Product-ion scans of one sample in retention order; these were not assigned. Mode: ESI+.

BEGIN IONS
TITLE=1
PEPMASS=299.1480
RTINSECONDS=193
95.055 5
109.033 6
119.087 5
123.083 11
125.098 7
141.092 5
147.074 7
149.064 5
151.113 6
152.040 10
154.095 5
160.075 5
165.060 8
181.121 5
205.115 6
212.876 5
219.077 6
247.084 5
257.085 5
263.128 9
276.162 6
281.118 5
282.185 5
283.099 7
283.178 5
286.111 5
297.211 6
299.148 100
END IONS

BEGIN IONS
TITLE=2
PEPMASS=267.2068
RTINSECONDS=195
79.928 5
93.049 5
107.082 4
111.049 6
111.081 5
115.018 4
130.999 4
152.133 11
165.140 4
182.068 5
189.129 5
196.094 5
198.017 5
201.770 5
202.101 5
209.085 5
212.074 5
215.022 7
224.152 6
226.152 5
240.064 8
242.053 6
249.146 18
249.193 30
250.199 6
263.080 4
265.217 4
267.210 100
END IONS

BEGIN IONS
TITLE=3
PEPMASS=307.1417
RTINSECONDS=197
99.043 41
101.061 44
105.031 70
113.007 44
125.095 76
152.989 39
159.080 63
178.087 43
185.104 38
188.986 49
191.144 50
191.990 38
211.172 39
219.014 41
227.075 49
232.094 68
245.049 39
245.119 48
247.078 39
249.049 59
249.075 39
282.067 39
286.080 62
287.088 41
288.195 93
305.105 43
305.135 100
305.207 46
END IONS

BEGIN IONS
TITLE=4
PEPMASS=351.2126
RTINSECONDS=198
80.062 3
105.030 4
137.024 4
167.093 3
173.045 3
191.058 8
203.104 2
209.068 7
230.962 2
233.278 2
235.092 17
236.098 5
243.110 2
251.126 3
257.079 3
264.097 2
293.104 4
293.138 10
303.048 3
307.140 5
333.200 7
335.133 2
335.181 2
335.231 3
349.163 7
349.192 8
349.243 2
351.214 100
END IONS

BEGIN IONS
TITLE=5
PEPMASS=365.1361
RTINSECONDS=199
81.073 1
83.090 1
121.109 2
125.095 2
137.060 2
161.942 2
163.075 1
168.072 1
243.100 2
244.806 2
248.074 1
249.186 1
265.115 1
285.085 1
293.234 2
305.131 1
307.095 2
307.148 2
323.071 1
327.204 2
343.115 1
343.160 1
349.198 2
353.089 2
363.093 2
363.175 3
363.214 5
365.136 100
END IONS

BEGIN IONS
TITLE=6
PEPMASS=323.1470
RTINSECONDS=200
99.043 2
99.079 4
108.082 2
126.088 3
127.070 1
149.058 1
150.102 1
153.123 1
167.046 1
167.108 1
168.102 6
177.094 2
183.960 2
196.095 3
212.154 2
223.086 1
247.175 2
275.183 2
280.133 1
286.114 2
302.115 2
303.171 5
305.184 3
305.214 2
306.204 2
321.132 5
321.174 17
323.146 100
END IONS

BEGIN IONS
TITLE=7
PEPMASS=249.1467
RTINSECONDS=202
95.086 1
97.030 1
97.072 2
98.983 1
108.089 1
126.062 1
129.053 1
133.103 1
145.098 1
147.049 2
167.076 2
177.131 1
179.005 2
180.098 1
181.020 2
191.079 1
191.109 1
193.067 2
195.048 1
220.082 3
220.125 1
227.104 2
229.008 1
231.171 1
233.164 1
233.187 1
247.056 1
249.146 100
END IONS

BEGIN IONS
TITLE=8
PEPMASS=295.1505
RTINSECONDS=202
117.055 5
121.103 8
127.110 5
134.088 5
135.045 5
139.111 9
150.066 9
163.111 5
165.090 6
173.102 6
179.004 5
197.051 5
213.063 9
213.128 6
215.020 11
215.058 5
221.069 8
254.157 5
267.051 6
269.076 6
276.175 5
277.026 7
279.168 8
289.037 7
293.067 6
293.128 7
293.169 11
295.150 100
END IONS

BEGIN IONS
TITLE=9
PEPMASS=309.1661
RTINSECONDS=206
95.053 5
96.052 7
101.061 8
123.079 8
125.098 7
139.082 5
141.077 5
162.101 5
170.104 5
171.109 5
183.031 6
189.127 5
191.083 5
195.100 7
207.078 5
210.163 9
218.161 5
221.087 7
227.064 5
229.073 6
248.092 5
248.175 5
259.083 5
264.131 5
291.208 5
292.229 6
307.156 10
309.167 100
END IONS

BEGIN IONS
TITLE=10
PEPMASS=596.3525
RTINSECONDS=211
126.093 4
166.087 10
180.103 7
184.073 5
211.120 5
212.127 4
225.137 5
272.152 4
285.159 19
286.165 3
337.108 4
343.165 49
344.172 76
345.179 80
346.184 16
468.247 6
469.257 14
470.265 59
471.266 12
593.236 3
593.333 100
594.337 38
596.353 49
END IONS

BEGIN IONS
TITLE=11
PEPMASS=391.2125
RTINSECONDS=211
83.084 3
123.075 5
163.079 4
163.113 4
179.005 4
181.053 4
201.149 3
213.048 3
213.117 5
217.149 6
227.132 5
231.087 4
245.178 3
249.124 3
257.991 3
268.126 4
283.020 3
322.681 4
329.098 4
333.168 4
337.657 4
372.166 4
373.187 9
374.000 3
380.209 4
389.185 8
389.250 11
391.210 100
END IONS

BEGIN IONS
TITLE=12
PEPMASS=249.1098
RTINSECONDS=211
85.026 1
94.979 1
105.034 1
115.053 1
120.081 1
138.978 1
151.104 2
157.102 1
161.093 1
163.056 1
166.055 1
173.090 1
179.087 1
185.067 1
189.127 1
199.049 1
201.067 1
202.107 1
209.083 1
213.130 1
219.100 1
225.862 1
230.089 1
231.140 1
235.053 1
235.093 1
247.074 1
249.109 100
END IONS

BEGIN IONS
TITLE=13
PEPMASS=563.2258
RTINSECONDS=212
249.115 14
335.183 7
337.106 100
338.109 26
END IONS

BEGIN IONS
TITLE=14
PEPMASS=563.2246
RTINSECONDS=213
181.043 3
249.110 20
249.142 4
250.113 4
268.988 3
335.188 6
336.185 3
337.104 100
338.109 22
422.199 4
544.234 3
561.283 4
561.350 4
END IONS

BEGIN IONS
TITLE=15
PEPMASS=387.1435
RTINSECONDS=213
149.059 44
149.097 25
151.079 34
153.089 30
167.072 39
167.105 29
180.104 23
191.077 36
195.065 36
205.059 24
207.073 23
219.081 32
222.096 25
245.060 30
264.083 28
277.085 48
285.151 25
305.078 66
311.128 23
319.100 46
333.168 27
337.105 80
340.128 26
351.131 30
352.124 32
369.132 100
371.270 30
387.146 54
END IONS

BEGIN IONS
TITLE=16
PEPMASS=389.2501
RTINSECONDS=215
86.066 3
97.063 5
133.101 3
137.138 3
143.100 4
145.106 3
149.043 3
160.050 4
180.084 3
183.106 3
196.120 3
216.093 3
218.161 3
238.088 4
245.139 4
253.019 3
271.155 3
291.107 4
291.162 5
294.151 4
329.941 3
331.127 4
347.141 3
353.198 3
373.192 4
387.203 6
387.238 6
389.251 100
END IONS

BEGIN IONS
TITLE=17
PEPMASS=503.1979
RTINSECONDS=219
85.026 10
86.098 8
127.042 15
149.029 10
169.024 8
171.117 10
177.112 18
178.060 9
189.092 8
195.004 8
199.123 17
201.012 11
221.108 8
223.155 7
245.133 8
263.057 13
267.155 12
277.141 10
279.164 7
309.158 9
357.176 13
366.139 9
400.177 8
422.172 22
422.670 16
441.154 10
501.250 11
503.193 100
END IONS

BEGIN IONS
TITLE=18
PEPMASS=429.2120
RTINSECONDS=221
95.090 9
99.045 11
127.115 10
134.074 8
135.078 8
153.125 11
167.067 12
175.041 8
177.097 10
223.133 11
227.123 10
241.088 8
243.087 12
243.120 13
259.086 9
267.123 8
272.226 8
275.087 12
275.131 9
294.117 8
299.157 10
305.097 8
333.216 13
359.223 11
370.134 8
411.209 11
427.197 100
429.210 41
END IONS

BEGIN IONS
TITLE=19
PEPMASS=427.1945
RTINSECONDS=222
99.040 9
125.096 22
126.099 9
139.072 10
182.126 9
192.138 10
203.133 9
209.124 12
211.134 10
227.059 9
237.105 13
257.129 14
261.089 9
261.121 13
275.164 9
302.167 9
325.107 13
348.657 9
355.226 11
375.247 11
387.165 12
389.184 9
389.341 11
413.127 9
425.144 13
425.219 33
425.254 29
427.190 100
END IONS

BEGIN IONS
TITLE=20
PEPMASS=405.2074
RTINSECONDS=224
111.079 32
123.080 12
125.098 21
129.090 16
139.076 12
149.059 21
151.108 11
157.087 12
163.075 14
199.108 17
213.116 54
217.102 27
227.126 31
231.124 53
232.122 20
243.128 21
245.140 13
246.141 12
249.067 11
249.106 18
282.079 17
301.194 18
335.188 14
385.218 19
387.200 100
387.248 11
388.210 13
403.207 17
END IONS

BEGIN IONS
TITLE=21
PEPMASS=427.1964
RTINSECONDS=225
97.990 3
99.082 4
107.083 3
111.080 2
120.010 2
139.075 3
177.088 3
179.108 4
183.103 2
191.060 3
193.122 4
201.053 4
213.116 2
213.151 3
226.122 3
253.109 3
273.101 3
295.241 3
309.191 3
313.181 3
329.142 3
349.211 3
407.990 3
417.690 3
424.241 4
425.212 13
425.240 13
427.195 100
END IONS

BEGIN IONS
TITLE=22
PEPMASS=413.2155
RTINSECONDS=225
77.006 4
100.077 4
107.083 4
121.095 4
123.044 5
139.072 4
149.056 6
155.103 5
163.111 6
175.107 5
175.971 4
187.111 5
201.081 4
211.147 7
217.140 9
248.082 4
253.105 7
260.160 4
273.101 4
291.135 6
295.123 4
307.197 5
311.053 4
368.703 4
375.245 11
410.264 5
411.169 25
413.214 100
END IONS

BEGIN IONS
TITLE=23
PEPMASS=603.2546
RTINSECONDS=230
127.077 14
134.922 9
141.088 12
144.081 9
160.997 13
167.114 9
178.021 9
203.103 10
261.111 28
289.133 14
293.189 15
335.184 9
359.233 9
365.141 100
366.138 27
369.112 10
386.186 10
413.293 10
417.194 16
430.888 9
432.257 11
465.275 11
496.114 11
543.086 10
573.032 9
584.869 9
600.299 9
601.329 17
END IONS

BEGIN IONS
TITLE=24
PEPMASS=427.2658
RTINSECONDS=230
93.035 3
141.077 3
149.095 6
150.100 4
152.116 3
175.152 3
177.114 3
189.129 4
209.118 4
211.041 3
223.092 3
266.175 3
269.093 3
277.176 3
287.137 4
309.171 4
311.183 4
322.097 3
347.192 3
376.134 4
407.054 3
407.193 3
409.213 3
410.259 3
411.170 3
413.258 3
425.228 12
427.265 100
END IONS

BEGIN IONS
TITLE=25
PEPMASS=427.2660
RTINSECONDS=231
119.082 4
143.107 9
145.050 4
151.075 5
159.083 6
160.986 4
166.056 5
207.100 4
215.061 6
226.120 4
227.133 4
233.132 5
239.129 5
245.146 4
257.074 10
275.125 13
282.149 6
321.095 5
321.207 4
351.216 6
371.230 5
391.182 6
391.241 5
400.063 6
407.228 6
411.258 6
425.214 14
427.269 100
END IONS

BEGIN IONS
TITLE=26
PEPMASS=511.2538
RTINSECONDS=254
85.064 6
97.103 4
109.064 5
127.113 5
137.061 6
143.104 4
151.079 4
159.115 6
171.112 4
181.128 4
189.112 4
229.123 4
258.142 4
267.117 10
268.097 4
309.104 4
317.212 5
323.145 9
339.153 4
387.165 4
393.264 4
419.257 4
451.242 4
473.348 4
509.175 5
509.250 15
509.309 4
511.251 100
END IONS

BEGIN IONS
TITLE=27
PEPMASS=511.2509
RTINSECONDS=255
81.070 4
119.092 4
121.106 3
133.094 4
143.108 7
160.088 4
180.107 4
183.028 4
195.090 4
229.082 4
239.126 5
267.119 11
279.188 4
282.100 4
305.136 4
333.149 5
349.063 4
352.151 4
399.158 4
425.219 4
429.209 4
461.265 4
467.263 5
490.224 4
508.873 4
509.260 16
509.742 4
511.252 100
END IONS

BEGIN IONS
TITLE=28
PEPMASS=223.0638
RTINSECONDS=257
97.991 8
106.041 11
106.886 14
123.076 7
125.091 10
134.108 8
135.074 10
141.129 7
142.937 9
147.047 8
152.079 8
164.980 7
165.051 6
176.092 10
180.142 9
191.000 11
192.091 19
193.097 8
196.975 13
202.045 12
207.043 17
208.048 10
209.026 16
211.105 12
211.995 8
213.015 7
217.075 8
223.063 100
END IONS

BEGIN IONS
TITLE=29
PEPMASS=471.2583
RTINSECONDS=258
84.046 10
111.084 12
145.099 17
151.155 13
153.088 14
163.080 19
165.090 13
171.030 19
181.125 12
189.117 25
191.106 15
193.116 16
227.131 32
253.150 12
255.223 14
261.109 20
273.138 10
283.088 10
283.177 11
330.181 10
335.172 13
414.278 12
447.021 10
453.250 17
468.227 19
469.283 14
469.337 13
471.264 100
END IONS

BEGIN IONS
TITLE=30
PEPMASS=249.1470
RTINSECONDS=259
94.039 7
124.992 7
140.038 5
145.104 5
149.059 5
152.119 6
169.028 7
171.036 7
178.056 7
184.950 5
190.975 5
192.096 12
197.135 7
202.944 7
207.101 10
213.050 5
215.012 4
231.141 6
236.030 7
238.927 4
245.066 5
247.135 5
249.144 100
END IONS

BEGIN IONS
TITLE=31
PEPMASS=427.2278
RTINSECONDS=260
123.083 8
123.115 10
143.104 10
149.064 8
157.118 11
166.038 7
168.110 6
207.108 8
217.131 7
227.064 7
227.130 16
241.145 8
243.120 8
247.078 10
249.148 10
262.135 7
293.215 8
311.221 8
312.216 8
336.108 9
348.232 7
367.161 6
376.878 8
411.240 17
425.214 10
425.250 12
425.281 9
427.232 100
END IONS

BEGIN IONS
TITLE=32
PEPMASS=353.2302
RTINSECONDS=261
97.100 3
99.043 2
99.081 6
123.049 3
137.095 4
153.022 2
161.096 3
165.024 3
168.090 2
175.112 2
175.812 2
181.122 2
209.010 2
233.068 3
239.139 2
260.161 3
275.192 3
277.112 2
291.124 2
292.203 3
307.073 3
307.159 4
323.234 3
331.673 3
335.191 3
351.213 67
353.230 100
END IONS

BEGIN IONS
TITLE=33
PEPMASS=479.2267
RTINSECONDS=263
99.043 8
127.074 14
148.992 7
183.105 17
189.092 9
191.060 11
197.007 6
202.106 7
248.115 8
253.152 7
277.186 7
283.031 8
292.678 7
293.211 8
304.277 8
363.189 8
399.211 9
403.172 7
418.175 11
437.077 8
452.924 11
458.293 8
461.235 9
461.329 9
477.198 12
477.286 48
477.353 13
479.230 100
END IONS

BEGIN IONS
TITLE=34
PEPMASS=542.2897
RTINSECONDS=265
97.068 9
139.043 6
147.123 7
162.112 100
163.078 9
178.080 7
189.111 8
213.105 8
215.146 7
233.077 7
253.152 8
270.121 7
306.156 7
307.120 7
337.106 15
339.166 11
373.211 7
438.145 7
491.342 7
498.492 8
506.810 9
507.497 10
521.288 7
539.286 11
540.243 7
540.316 7
540.378 7
542.284 32
END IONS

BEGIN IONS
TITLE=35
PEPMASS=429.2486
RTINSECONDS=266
97.101 15
112.039 8
125.094 19
151.053 10
163.076 11
171.098 13
189.110 15
199.129 9
201.123 8
215.152 8
217.066 9
239.166 8
241.137 12
242.147 12
250.152 9
255.165 10
264.132 9
267.157 10
283.115 10
295.126 10
320.131 9
393.251 12
395.229 17
411.238 24
412.264 9
427.240 19
427.278 8
429.252 100
END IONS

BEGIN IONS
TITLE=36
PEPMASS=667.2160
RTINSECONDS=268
337.105 51
337.200 3
338.108 10
353.100 100
353.228 4
354.103 20
END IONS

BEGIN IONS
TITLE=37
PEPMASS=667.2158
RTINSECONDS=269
222.091 3
245.821 3
248.084 3
299.135 3
303.064 3
309.210 3
335.190 6
337.106 49
338.100 9
351.182 7
351.214 8
353.099 100
353.232 6
354.081 5
354.108 14
355.114 4
362.209 3
365.144 5
381.146 3
381.233 5
389.089 3
471.282 4
620.184 3
665.337 4
665.394 4
665.438 5
END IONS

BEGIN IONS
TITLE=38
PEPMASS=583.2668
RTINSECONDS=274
155.102 6
159.101 6
209.111 8
217.042 6
237.093 6
238.115 9
247.129 6
267.154 7
297.125 51
303.158 7
309.199 8
312.139 6
337.104 13
349.170 7
351.228 6
353.097 9
365.161 6
373.217 8
423.203 8
446.725 6
480.274 7
507.614 6
523.212 6
547.380 6
580.445 7
581.301 15
581.380 13
583.269 100
END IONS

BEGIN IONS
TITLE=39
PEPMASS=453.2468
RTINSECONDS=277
101.070 4
135.114 3
149.133 3
153.091 3
163.111 3
167.064 2
203.142 2
211.086 2
214.169 2
227.130 4
229.149 3
255.212 4
273.100 3
275.127 2
293.227 2
339.272 3
340.268 3
399.325 4
414.303 18
415.299 6
432.316 4
433.315 4
437.240 3
450.330 2
451.044 3
451.266 11
451.322 5
453.245 100
END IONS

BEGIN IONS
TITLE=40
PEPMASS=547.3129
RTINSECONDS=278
125.097 22
143.069 13
151.038 8
157.092 11
189.113 8
199.100 16
213.111 9
214.118 9
227.127 12
233.079 13
263.164 10
337.102 100
338.108 26
341.199 14
355.215 9
359.204 21
369.228 15
373.221 18
387.195 8
387.236 16
415.230 11
429.131 9
429.197 8
511.296 14
529.293 37
544.335 11
545.308 13
547.318 17
END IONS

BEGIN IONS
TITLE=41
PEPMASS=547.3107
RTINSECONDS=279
107.081 9
158.098 6
160.992 6
163.115 9
183.137 6
203.037 6
227.125 21
228.128 7
233.080 10
233.180 6
245.141 15
277.186 8
286.166 8
293.156 7
337.105 100
338.108 36
341.203 11
345.170 7
349.189 7
359.206 10
369.222 9
387.233 15
411.138 6
415.226 6
511.298 11
528.327 8
529.302 39
545.341 21
END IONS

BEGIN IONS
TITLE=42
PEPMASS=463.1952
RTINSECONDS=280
95.050 4
123.117 5
163.038 4
181.130 4
209.097 5
217.161 6
233.077 6
255.071 4
255.156 4
263.161 5
307.139 4
321.166 7
337.176 5
347.111 5
349.233 4
367.153 4
373.277 5
379.243 4
414.722 4
425.256 8
427.303 4
443.258 10
444.332 5
446.689 4
460.323 4
461.200 7
461.239 4
463.195 100
END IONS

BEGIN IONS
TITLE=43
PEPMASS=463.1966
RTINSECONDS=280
95.090 7
115.074 8
119.083 6
133.103 9
135.118 8
227.127 16
245.142 8
255.163 20
274.168 7
280.268 8
295.135 8
305.677 8
309.173 6
317.079 7
341.173 9
347.188 6
358.203 12
425.244 7
426.257 7
443.259 28
444.266 16
445.260 7
446.248 9
460.302 7
460.330 10
461.268 12
461.336 10
463.195 100
END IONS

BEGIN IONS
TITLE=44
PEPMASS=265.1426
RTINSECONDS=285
95.088 8
97.064 8
99.081 7
110.096 5
115.963 5
139.111 8
145.099 5
150.056 6
167.107 5
170.015 5
175.073 9
181.118 7
189.163 6
192.082 7
193.069 7
201.023 8
207.055 6
209.119 6
219.105 7
236.186 9
237.100 5
246.098 8
248.991 6
249.180 12
250.076 6
254.149 8
263.128 5
265.140 100
END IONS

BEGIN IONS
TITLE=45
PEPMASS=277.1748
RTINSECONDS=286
85.065 8
93.069 6
109.100 5
112.118 4
117.052 4
119.002 4
119.066 4
121.100 6
133.099 6
139.149 7
149.135 10
153.125 5
159.119 4
162.165 5
165.136 6
179.178 4
181.037 4
209.158 8
211.207 8
211.890 5
212.212 5
217.151 4
221.185 6
223.079 4
253.141 4
258.202 4
275.278 4
277.178 100
END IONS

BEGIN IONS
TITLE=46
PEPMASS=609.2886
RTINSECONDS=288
183.064 6
195.098 9
197.078 7
213.042 9
236.088 11
251.202 6
265.217 9
267.164 8
280.236 8
292.990 7
297.238 8
313.185 11
337.096 15
338.106 8
363.185 10
365.137 12
402.123 6
444.676 10
469.156 7
497.180 8
550.232 7
553.356 8
571.331 6
589.353 10
606.326 8
606.422 7
607.333 35
609.285 100
END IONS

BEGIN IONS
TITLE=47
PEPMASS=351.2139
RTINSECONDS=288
93.071 4
123.083 4
126.100 3
132.099 5
137.064 4
168.073 4
182.997 3
183.143 4
195.102 3
219.134 4
223.111 3
229.158 4
231.029 4
231.048 4
237.187 6
245.149 4
249.141 3
291.181 7
309.136 5
309.715 4
317.066 6
332.227 4
333.163 5
333.213 6
336.182 4
349.196 20
349.231 13
351.213 100
END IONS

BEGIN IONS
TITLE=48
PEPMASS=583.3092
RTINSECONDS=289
133.103 4
205.125 2
227.123 4
250.133 3
257.061 2
265.145 4
267.159 6
268.164 3
269.169 2
316.231 2
319.189 2
333.180 3
337.100 6
338.120 2
343.134 3
349.197 3
373.208 3
395.203 6
396.210 10
397.229 4
409.228 8
410.216 4
423.221 2
427.208 3
580.344 4
581.285 9
581.326 10
583.304 100
END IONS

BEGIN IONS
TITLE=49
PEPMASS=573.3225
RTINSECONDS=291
98.988 11
123.080 22
125.095 15
140.073 11
143.105 10
227.128 34
227.152 10
233.083 18
245.134 23
261.112 73
277.181 13
337.104 100
338.109 21
351.212 10
365.139 43
369.230 21
372.220 11
385.212 13
403.166 10
413.221 36
460.191 11
521.349 11
553.333 12
555.323 44
556.325 31
570.342 14
571.299 34
573.331 29
END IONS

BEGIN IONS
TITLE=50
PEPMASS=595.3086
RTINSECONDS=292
119.089 4
125.097 7
165.119 5
187.008 4
202.171 5
209.079 10
227.125 5
231.114 4
237.154 4
245.148 6
279.154 25
280.167 6
283.118 4
307.097 5
337.103 28
338.109 10
407.222 4
425.130 4
445.280 6
475.230 4
537.218 4
556.370 4
592.319 8
592.410 9
593.314 12
593.349 14
593.413 10
595.310 100
END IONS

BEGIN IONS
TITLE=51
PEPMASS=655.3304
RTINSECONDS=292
151.072 8
177.107 5
178.003 5
179.038 4
207.140 4
211.039 4
215.143 6
227.134 6
265.147 6
295.090 4
317.284 5
325.204 4
337.059 5
337.104 100
337.221 4
338.109 71
339.109 11
339.216 7
342.207 5
387.182 5
439.226 5
525.313 4
619.305 7
637.299 5
639.377 4
653.337 17
653.435 4
655.332 40
END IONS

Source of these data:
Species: Homo sapiens
MS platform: maXis
Preparation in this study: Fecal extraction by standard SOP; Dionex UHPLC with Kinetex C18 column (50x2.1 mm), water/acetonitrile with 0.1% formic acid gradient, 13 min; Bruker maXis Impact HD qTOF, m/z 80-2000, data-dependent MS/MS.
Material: feces
Study: Danone fermentation study
MassIVE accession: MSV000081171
